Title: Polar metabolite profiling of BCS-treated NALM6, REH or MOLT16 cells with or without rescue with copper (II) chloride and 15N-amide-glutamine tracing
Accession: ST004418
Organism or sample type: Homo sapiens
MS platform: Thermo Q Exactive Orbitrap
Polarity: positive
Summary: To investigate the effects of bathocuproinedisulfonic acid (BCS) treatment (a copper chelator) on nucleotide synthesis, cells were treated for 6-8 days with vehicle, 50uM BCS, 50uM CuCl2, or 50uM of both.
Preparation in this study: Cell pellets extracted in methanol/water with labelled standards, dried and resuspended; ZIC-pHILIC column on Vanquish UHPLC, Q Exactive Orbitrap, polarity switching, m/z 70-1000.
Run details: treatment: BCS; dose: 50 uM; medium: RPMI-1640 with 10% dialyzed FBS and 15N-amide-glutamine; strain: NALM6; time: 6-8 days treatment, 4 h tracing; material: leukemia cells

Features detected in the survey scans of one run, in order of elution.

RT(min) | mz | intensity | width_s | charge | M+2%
12.34 | 207.005 | 7.8e4 | 17 | - | -
12.34 | 468.055 | 7.3e4 | 26 | - | -
12.34 | 416.984 | 7.1e4 | 21 | - | -
12.34 | 305.060 | 6.2e4 | 11 | - | -
12.34 | 261.992 | 6.1e4 | 15 | - | -
12.34 | 378.957 | 6.0e4 | 15 | - | -
12.34 | 448.947 | 6.0e4 | 32 | - | -
12.34 | 632.974 | 5.8e4 | 9 | - | -
12.37 | 215.016 | 2.9e5 | 15 | - | -
12.37 | 337.075 | 2.3e5 | 109 | - | -
12.37 | 440.961 | 2.0e5 | 21 | - | -
12.37 | 702.977 | 1.7e5 | 14 | - | -
12.37 | 680.993 | 1.5e5 | 14 | - | -
12.37 | 256.029 | 1.1e5 | 17 | - | -
12.37 | 382.958 | 1.0e5 | 20 | - | -
12.37 | 396.075 | 8.9e4 | 24 | - | -
12.37 | 400.940 | 7.2e4 | 21 | - | -
12.39 | 363.065 | 3.3e5 | 14 | 1 | -
12.39 | 426.964 | 1.3e5 | 26 | - | -
12.39 | 356.081 | 1.1e5 | 18 | - | -
12.39 | 417.968 | 6.3e4 | 15 | - | -
12.39 | 704.939 | 5.8e4 | 11 | - | -
12.39 | 303.044 | 5.6e4 | 14 | - | -
12.42 | 384.965 | 3.6e5 | 23 | - | -
12.42 | 606.084 | 2.4e5 | 14 | 1 | -
12.42 | 724.960 | 9.8e4 | 14 | - | -
12.42 | 362.081 | 8.0e4 | 12 | - | -
12.42 | 152.057 | 7.0e4 | 51 | - | -
12.44 | 372.056 | 5.8e4 | 11 | - | -
12.44 | 466.958 | 5.5e4 | 39 | - | -
12.49 | 406.947 | 6.6e4 | 26 | - | -
12.52 | 455.100 | 5.9e4 | 18 | - | -
12.54 | 371.012 | 7.1e4 | 20 | - | -
12.54 | 289.015 | 6.4e4 | 17 | - | -
12.57 | 507.957 | 1.3e5 | 17 | - | -
12.57 | 353.001 | 1.3e5 | 18 | - | -
12.57 | 617.944 | 1.1e5 | 45 | - | -
12.57 | 286.979 | 6.2e4 | 17 | - | -
12.59 | 483.991 | 2.7e5 | 17 | 1 | 30
12.59 | 506.959 | 1.6e5 | 20 | - | -
12.59 | 464.080 | 7.8e4 | 11 | - | -
12.59 | 342.041 | 7.6e4 | 17 | - | -
12.62 | 505.960 | 2.5e5 | 18 | - | -
12.62 | 351.149 | 1.6e5 | 14 | - | -
12.62 | 266.050 | 1.1e5 | 18 | - | -
12.62 | 466.074 | 6.4e4 | 12 | - | -
12.62 | 335.071 | 6.2e4 | 18 | - | -
12.64 | 359.057 | 2.8e5 | 95 | - | -
12.64 | 248.039 | 2.5e5 | 15 | - | -
12.64 | 284.059 | 1.1e5 | 63 | - | -
12.64 | 271.005 | 1.0e5 | 17 | - | -
12.64 | 370.075 | 8.4e4 | 15 | - | -
12.64 | 364.145 | 8.3e4 | 11 | - | -
12.64 | 249.023 | 7.7e4 | 15 | - | -
12.64 | 485.171 | 7.3e4 | 14 | - | -
12.64 | 823.592 | 7.0e4 | 15 | - | -
12.67 | 307.089 | 3.8e5 | 14 | - | -
12.67 | 361.038 | 3.3e5 | 20 | - | -
12.67 | 383.021 | 2.9e5 | 18 | - | -
12.67 | 400.087 | 2.3e5 | 15 | - | -
12.67 | 288.081 | 1.9e5 | 12 | - | -
12.67 | 289.065 | 1.8e5 | 12 | - | -
12.67 | 159.040 | 1.7e5 | 12 | - | -
12.67 | 350.055 | 1.4e5 | 14 | - | -
12.67 | 245.076 | 1.3e5 | 12 | - | -
12.67 | 611.175 | 1.2e5 | 9 | - | -
12.67 | 136.039 | 1.1e5 | 15 | - | -
12.67 | 705.935 | 1.0e5 | 20 | - | -
12.67 | 185.056 | 9.6e4 | 12 | - | -
12.67 | 529.082 | 8.7e4 | 30 | - | -
12.67 | 706.508 | 8.7e4 | 18 | - | -
12.67 | 88.039 | 8.5e4 | 17 | - | -
12.67 | 405.043 | 8.2e4 | 14 | - | -
12.67 | 823.425 | 5.6e4 | 11 | 2 | -
12.67 | 392.080 | 5.6e4 | 20 | - | -
12.69 | 329.070 | 3.1e5 | 14 | - | -
12.69 | 285.154 | 1.3e5 | 50 | - | -
12.69 | 618.069 | 1.2e5 | 29 | - | -
12.69 | 382.077 | 6.9e4 | 17 | - | -
12.72 | 189.160 | 3.5e5 | 20 | 1 | -
12.72 | 378.065 | 1.6e5 | 18 | - | -
12.72 | 302.242 | 9.4e4 | 91 | - | -
12.72 | 988.309 | 6.0e4 | 20 | - | -
12.74 | 234.076 | 1.8e5 | 20 | - | -
12.74 | 706.078 | 1.4e5 | 15 | - | -
12.74 | 706.364 | 1.3e5 | 24 | - | -
12.74 | 706.221 | 1.1e5 | 26 | - | -
12.74 | 228.098 | 9.6e4 | 38 | - | -
12.74 | 618.195 | 9.1e4 | 24 | - | -
12.77 | 424.100 | 5.8e5 | 12 | 1 | -
12.77 | 483.972 | 1.2e5 | 17 | - | -
12.77 | 259.938 | 9.7e4 | 21 | - | -
12.77 | 617.818 | 9.3e4 | 21 | 2 | -
12.77 | 362.035 | 8.8e4 | 17 | - | -
12.77 | 828.421 | 8.6e4 | 20 | - | -
12.79 | 304.022 | 2.0e5 | 20 | 1 | 19
12.79 | 284.990 | 1.7e5 | 18 | - | -
12.79 | 464.939 | 1.5e5 | 18 | - | -
12.79 | 319.999 | 1.1e5 | 21 | - | -
12.82 | 369.248 | 2.1e5 | 23 | - | -
12.82 | 333.092 | 1.9e5 | 15 | - | -
12.82 | 407.041 | 1.8e5 | 21 | - | -
12.82 | 402.086 | 1.6e5 | 20 | - | -
12.82 | 827.919 | 8.6e4 | 15 | 3 | -
12.82 | 823.760 | 6.8e4 | 17 | - | -
12.84 | 480.097 | 3.3e5 | 18 | 1 | -
12.84 | 463.071 | 1.2e5 | 20 | - | -
12.84 | 185.129 | 6.8e4 | 23 | - | -
12.87 | 485.053 | 1.8e5 | 17 | 1 | -
12.87 | 321.044 | 1.2e5 | 18 | - | -
12.87 | 828.087 | 1.2e5 | 27 | - | -
12.87 | 343.025 | 7.2e4 | 30 | - | -
12.87 | 828.755 | 5.6e4 | 15 | - | -
12.89 | 115.087 | 3.2e5 | 17 | - | -
12.89 | 453.954 | 9.0e4 | 36 | - | -
12.89 | 397.087 | 8.9e4 | 26 | - | -
12.89 | 70.065 | 6.4e4 | 20 | - | -
12.89 | 402.967 | 5.9e4 | 14 | - | -
12.92 | 334.075 | 4.6e5 | 15 | 1 | -
12.92 | 412.927 | 5.6e4 | 14 | - | -
12.97 | 124.041 | 5.5e4 | 46 | - | -
13.02 | 446.093 | 2.0e5 | 20 | 1 | -
13.02 | 433.038 | 6.5e4 | 23 | - | -
13.02 | 451.049 | 6.3e4 | 15 | - | -
13.05 | 162.962 | 2.7e5 | 27 | - | -
13.05 | 184.943 | 1.3e5 | 30 | - | -
13.05 | 223.020 | 8.6e4 | 20 | - | -
13.05 | 511.092 | 7.3e4 | 24 | - | -
13.07 | 180.972 | 1.2e5 | 21 | - | -
13.07 | 536.007 | 8.4e4 | 24 | - | -
13.07 | 264.046 | 7.0e4 | 21 | - | -
13.10 | 321.964 | 7.7e4 | 20 | - | -
13.12 | 253.103 | 3.4e5 | 27 | 1 | -
13.15 | 339.054 | 1.1e5 | 14 | - | -
13.17 | 243.157 | 9.2e4 | 20 | - | -
13.20 | 385.059 | 8.4e4 | 18 | - | -
13.20 | 568.945 | 7.0e4 | 23 | - | -
13.20 | 988.879 | 5.6e4 | 32 | - | -
13.22 | 380.081 | 6.3e5 | 15 | 1 | -
13.22 | 586.992 | 4.1e5 | 17 | 1 | 20
13.22 | 562.992 | 1.7e5 | 20 | - | -
13.22 | 548.958 | 1.6e5 | 18 | 1 | 21
13.22 | 386.070 | 9.9e4 | 15 | - | -
13.22 | 589.983 | 9.3e4 | 18 | - | -
13.22 | 988.703 | 7.2e4 | 18 | - | -
13.22 | 327.033 | 6.9e4 | 15 | - | -
13.22 | 585.958 | 6.8e4 | 20 | - | -
13.22 | 421.107 | 6.3e4 | 12 | - | -
13.22 | 570.937 | 5.6e4 | 18 | - | -
13.25 | 345.043 | 4.6e5 | 15 | 1 | -
13.25 | 401.010 | 4.1e5 | 15 | 1 | -
13.25 | 526.989 | 2.7e5 | 17 | 1 | -
13.25 | 563.974 | 2.6e5 | 18 | 1 | 25
13.25 | 407.018 | 1.2e5 | 17 | - | -
13.25 | 317.049 | 9.1e4 | 15 | - | -
13.25 | 358.075 | 6.8e4 | 15 | - | -
13.25 | 171.029 | 6.6e4 | 17 | - | -
13.25 | 566.966 | 6.4e4 | 17 | - | -
13.25 | 444.078 | 5.6e4 | 15 | - | -
13.27 | 567.945 | 1.8e5 | 21 | - | -
13.27 | 605.004 | 8.9e4 | 21 | 1 | -
13.27 | 988.523 | 6.9e4 | 21 | - | -
13.30 | 347.070 | 5.6e5 | 14 | 1 | -
13.30 | 377.117 | 1.2e5 | 15 | - | -
13.30 | 152.057 | 1.2e5 | 40 | - | -
13.30 | 621.565 | 8.3e4 | 34 | - | -
13.30 | 399.099 | 6.9e4 | 15 | - | -
13.33 | 161.129 | 2.4e5 | 21 | - | -
13.33 | 369.052 | 1.5e5 | 15 | - | -
13.33 | 390.957 | 7.8e4 | 60 | - | -
13.33 | 621.690 | 6.4e4 | 72 | - | -
13.35 | 368.080 | 7.7e4 | 21 | - | -
13.35 | 513.119 | 7.1e4 | 15 | - | -
13.38 | 443.094 | 1.0e5 | 34 | - | -
13.38 | 373.036 | 7.4e4 | 20 | - | -
13.43 | 457.074 | 2.1e5 | 14 | - | -
13.43 | 144.102 | 1.3e5 | 26 | - | -
13.43 | 479.056 | 6.5e4 | 12 | - | -
13.48 | 371.020 | 4.3e5 | 17 | 1 | -
13.48 | 331.028 | 1.4e5 | 15 | - | -
13.55 | 393.003 | 1.2e5 | 18 | - | -
13.55 | 367.068 | 1.0e5 | 18 | - | -
13.55 | 348.054 | 8.2e4 | 20 | - | -
13.61 | 255.097 | 1.4e5 | 60 | - | -
13.66 | 440.093 | 5.6e4 | 20 | - | -
13.68 | 709.930 | 2.0e5 | 98 | - | -
13.68 | 710.216 | 1.4e5 | 122 | - | -
13.68 | 172.982 | 8.6e4 | 26 | - | -
13.71 | 474.084 | 1.2e5 | 55 | - | -
13.71 | 621.315 | 1.2e5 | 38 | - | -
13.71 | 188.176 | 5.6e4 | 101 | - | -
13.73 | 234.982 | 2.0e5 | 17 | - | -
13.73 | 256.964 | 6.4e4 | 15 | - | -
13.78 | 709.787 | 1.5e5 | 85 | - | -
13.81 | 994.104 | 6.8e4 | 96 | - | -
13.84 | 714.639 | 7.4e4 | 35 | - | -
13.86 | 993.503 | 1.1e5 | 72 | - | -
13.89 | 157.170 | 3.1e5 | 120 | - | -
13.89 | 347.070 | 2.0e5 | 15 | 1 | -
13.91 | 710.073 | 2.0e5 | 93 | - | -
